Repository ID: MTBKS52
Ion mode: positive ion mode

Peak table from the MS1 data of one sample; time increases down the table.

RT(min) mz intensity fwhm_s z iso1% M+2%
11.28 165.987 8.3e0 5 - - -
11.28 413.185 7.1e0 2 - - -
11.29 579.247 5.3e1 8 - - -
11.30 100.015 7.1e0 5 - - -
11.31 601.238 1.0e1 5 - - -
11.31 603.212 8.1e0 3 - - -
11.31 101.015 6.1e0 7 - - -
11.32 111.524 2.5e1 23 - - -
11.32 128.958 2.3e1 3 - - -
11.32 337.258 2.2e1 3 - - -
11.32 452.227 2.1e1 6 - - -
11.32 113.018 1.3e1 11 - - -
11.34 186.959 3.7e1 16 - - -
11.34 182.973 1.8e1 3 1 17 -
11.34 581.246 7.1e0 5 - - -
11.35 158.963 5.9e1 13 - - -
11.35 633.151 2.0e1 6 - - -
11.35 140.996 1.7e1 5 - - -
11.35 101.514 7.1e0 13 - - -
11.36 115.971 2.9e1 11 - - -
11.36 184.989 2.5e1 4 - - -
11.36 130.018 1.7e1 3 - - -
11.36 568.196 8.1e0 4 - - -
11.37 538.256 8.1e0 4 - - -
11.37 354.260 1.5e1 6 - - -
11.37 619.206 1.0e1 4 - - -
11.38 158.007 2.7e1 9 - - -
11.38 507.233 1.4e1 5 - - -
11.38 101.077 1.4e1 3 - - -
11.39 112.522 1.8e1 6 - - -
11.39 101.018 7.1e0 4 - - -
11.40 153.986 8.1e0 4 - - -
11.41 333.229 2.5e1 4 - - -
11.41 182.969 1.6e1 7 - - -
11.42 601.214 1.6e1 5 - - -
11.42 243.887 1.1e1 6 - - -
11.42 482.297 1.0e1 7 - - -
11.42 596.252 6.1e0 6 - - -
11.42 580.246 2.9e1 9 - - -
11.42 635.157 2.1e1 6 - - -
11.43 527.207 1.9e1 4 - - -
11.43 130.973 1.9e1 14 - - -
11.43 633.163 1.8e1 5 - - -
11.44 145.956 9.1e0 3 - - -
11.45 186.955 2.4e1 6 - - -
11.45 261.211 1.5e1 4 - - -
11.48 469.209 2.9e1 3 - - -
11.49 115.966 1.5e1 6 - - -
11.51 140.963 1.0e1 3 - - -
11.51 505.235 9.1e0 4 - - -
11.53 153.973 8.1e0 4 - - -
11.53 507.239 2.7e1 8 - - -
11.53 529.225 2.0e1 3 - - -
11.53 112.973 8.1e0 3 - - -
11.54 115.970 1.9e1 9 - - -
11.55 113.969 3.9e1 18 - - -
11.55 532.306 2.0e1 7 - - -
11.56 487.219 5.5e1 13 - - -
11.57 143.967 3.0e1 9 - - -
11.57 619.206 1.2e1 6 - - -
11.58 102.030 7.4e0 6 - - -
11.58 561.144 1.5e1 4 - - -
11.59 537.272 5.2e1 5 - - -
11.59 579.247 3.1e1 3 - - -
11.59 156.988 1.1e1 5 - - -
11.60 333.231 3.7e1 6 - - -
11.60 337.260 1.9e1 11 - - -
11.60 130.009 1.3e1 10 - - -
11.61 261.212 1.9e1 5 - - -
11.61 101.075 1.3e1 10 - - -
11.63 140.959 1.1e1 3 - - -
11.63 571.178 6.1e0 4 - - -
11.64 538.266 1.7e1 5 - - -
11.64 128.956 2.5e1 7 - - -
11.64 154.982 1.5e1 2 - - -
11.64 619.243 1.1e1 3 - - -
11.66 110.023 3.6e1 14 - - -
11.66 139.995 3.5e1 9 - - -
11.66 125.969 6.1e0 6 - - -
11.67 115.969 2.2e1 6 - - -
11.67 142.994 8.2e0 5 - - -
11.68 337.260 3.1e1 5 - - -
11.69 113.018 1.6e1 10 - - -
11.69 579.240 3.0e1 9 - - -
11.69 501.264 7.1e0 4 - - -
11.69 101.518 6.1e0 4 - - -
11.71 113.972 3.4e1 4 - - -
11.72 130.969 2.2e1 12 - - -
11.72 522.250 1.2e1 4 - - -
11.73 117.966 1.0e1 6 - - -
11.73 137.965 6.1e0 2 - - -
11.74 279.227 4.7e1 9 - - -
11.74 139.991 4.1e1 39 - - -
11.74 478.258 8.1e0 6 - - -
11.75 158.005 2.4e1 3 - - -
11.75 115.972 2.2e1 8 - - -
11.75 156.992 1.0e1 4 - - -
11.75 110.022 3.1e1 35 - - -
11.76 143.963 2.7e1 12 - - -
11.77 140.994 1.3e1 6 - - -
11.77 280.229 1.3e1 5 - - -
11.77 114.017 6.1e0 4 - - -
11.78 158.963 5.7e1 28 - - -
11.78 113.969 3.8e1 27 - - -
11.78 241.876 1.8e1 3 - - -
11.79 102.020 9.1e0 6 - - -
11.80 158.967 4.6e1 6 - - -
11.80 258.895 8.1e0 3 - - -
11.80 465.221 6.1e0 4 - - -
11.80 522.244 2.0e1 2 - - -
11.81 101.075 1.2e1 3 - - -
11.82 184.983 3.2e1 13 - - -
11.82 158.004 2.7e1 6 - - -
11.82 489.243 1.7e1 5 - - -
11.82 101.016 6.1e0 10 - - -
11.84 496.299 1.1e1 7 - - -
11.84 313.889 7.1e0 8 - - -
11.85 163.987 7.1e0 5 - - -
11.86 137.974 6.1e0 4 - - -
11.87 522.251 1.7e1 5 - - -
11.88 335.244 2.3e1 6 - - -
11.88 279.224 2.2e1 3 - - -
11.89 186.964 2.7e1 11 - - -
11.89 110.525 6.1e0 3 - - -
11.90 143.963 2.7e1 3 - - -
11.90 471.211 9.1e0 6 - - -
11.90 100.962 6.1e0 3 - - -
11.91 169.985 8.9e0 7 - - -
11.92 115.971 2.8e1 8 - - -
11.94 102.012 6.8e0 2 - - -
11.95 171.985 9.1e0 3 - - -
11.96 140.960 1.1e1 5 - - -
11.96 529.223 7.1e0 6 - - -
11.97 147.963 7.1e0 3 - - -
11.97 101.515 6.1e0 8 - - -
11.98 158.003 2.5e1 6 - - -
11.98 112.523 1.9e1 18 - - -
11.98 433.225 1.5e1 4 - - -
12.00 335.251 4.1e1 6 - - -
12.00 130.010 1.5e1 6 - - -
12.00 138.969 1.1e1 4 - - -
12.01 141.959 2.7e1 4 - - -
12.02 128.958 2.3e1 8 - - -
12.02 241.873 1.7e1 7 - - -
12.02 125.962 8.1e0 8 - - -
12.04 141.964 5.0e1 20 - - -
12.04 165.994 1.2e1 8 - - -
12.05 357.252 1.9e1 6 - - -
12.07 113.021 1.8e1 16 - - -
12.07 223.982 1.1e1 2 - - -
12.08 579.260 8.1e0 5 - - -
12.09 143.964 3.2e1 8 - - -
12.09 401.265 2.1e1 2 - - -
12.11 112.958 1.2e1 5 - - -
12.11 114.021 7.1e0 3 - - -
12.12 415.277 7.1e0 5 - - -
12.12 114.981 6.1e0 4 - - -
12.13 116.972 6.1e0 4 - - -
12.13 454.268 5.2e1 13 - - -
12.13 113.970 3.5e1 10 - - -
12.13 115.969 2.5e1 12 - - -
12.13 130.975 2.0e1 6 - - -
12.14 497.312 5.2e1 6 - - -
12.14 158.965 5.0e1 10 - - -
12.14 100.018 1.1e1 12 - - -
12.15 130.012 1.8e1 9 - - -
12.15 396.305 6.1e0 5 - - -
12.16 114.976 1.0e1 7 - - -
12.16 117.967 1.0e1 6 - - -
12.17 140.996 2.2e1 6 - - -
12.17 241.878 1.8e1 5 - - -
12.17 165.990 1.1e1 5 - - -
12.19 112.521 2.0e1 10 - - -
12.19 140.957 9.1e0 6 - - -
12.19 124.955 6.1e0 3 - - -
12.20 184.985 3.1e1 3 - - -
12.21 139.992 4.6e1 25 - - -
12.21 518.289 9.1e0 2 - - -
12.23 153.956 8.1e0 6 - - -
12.24 158.968 4.2e1 4 - - -
12.24 117.963 1.2e1 3 - - -
12.24 313.909 8.1e0 5 - - -
12.25 145.960 1.4e1 7 - - -
12.27 128.956 2.1e1 7 - - -
12.27 153.967 9.9e0 4 - - -
12.28 101.076 1.3e1 10 - - -
12.28 130.010 1.2e1 4 - - -
12.29 184.986 3.8e1 6 - - -
12.29 523.327 3.2e1 6 - - -
12.29 182.973 2.9e1 6 - - -
12.29 101.014 8.1e0 5 - - -
12.32 158.967 3.8e1 5 - - -
12.32 143.000 1.4e1 4 - - -
12.32 114.018 1.1e1 4 - - -
12.33 102.034 6.1e0 4 - - -
12.34 100.012 1.1e1 3 - - -
12.35 101.080 1.2e1 7 - - -
12.35 137.972 1.2e1 3 - - -
12.35 284.910 7.1e0 5 - - -
12.35 188.974 6.1e0 4 - - -
